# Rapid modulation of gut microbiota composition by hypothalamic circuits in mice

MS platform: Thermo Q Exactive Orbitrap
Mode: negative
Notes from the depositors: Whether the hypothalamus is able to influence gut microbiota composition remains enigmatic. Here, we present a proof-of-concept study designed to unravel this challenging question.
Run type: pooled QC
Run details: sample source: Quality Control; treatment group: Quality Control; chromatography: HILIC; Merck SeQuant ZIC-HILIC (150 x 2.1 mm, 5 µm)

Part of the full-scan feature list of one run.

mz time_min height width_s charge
146.9841 26.30 1.2e5 132 -
203.9373 26.30 8.6e4 241 -
210.8678 26.30 6.3e4 38 -
188.9338 26.30 4.6e4 64 -
450.2859 26.30 4.5e4 42 -
249.9216 26.30 3.2e4 32 -
240.9110 26.35 9.7e4 26 -
123.0628 26.35 4.6e4 42 -
299.9311 26.35 4.1e4 122 -
164.9580 26.35 3.3e4 51 -
322.8389 26.35 3.1e4 29 -
197.8904 26.40 2.0e5 276 -
215.8811 26.40 1.8e5 225 -
168.8372 26.40 1.2e5 119 -
423.2753 26.40 5.0e4 13 -
148.9812 26.40 4.7e4 61 -
173.0830 26.40 4.1e4 35 -
226.0653 26.40 3.4e4 129 -
141.8691 26.46 4.1e5 273 -
168.8880 26.46 2.4e5 209 -
104.0363 26.46 6.0e4 61 -
147.0311 26.46 4.6e4 141 -
182.9228 26.46 4.1e4 148 -
223.9005 26.46 3.5e4 22 -
142.9974 26.46 2.8e4 22 -
249.8922 26.46 2.7e4 32 -
146.9732 26.51 8.9e4 109 -
61.9901 26.51 4.5e4 51 -
220.9273 26.51 3.6e4 32 -
265.9115 26.51 2.7e4 29 -
121.9453 26.56 5.7e5 109 -
172.8688 26.56 1.0e5 202 -
130.9935 26.56 6.2e4 154 -
90.9934 26.62 1.2e5 23 -
193.0362 26.62 5.9e4 80 -
84.0097 26.62 3.7e4 42 -
136.8959 26.62 2.8e4 45 -
91.0276 26.67 4.0e5 39 -
90.9818 26.67 3.1e5 26 -
170.8850 26.67 8.8e4 154 -
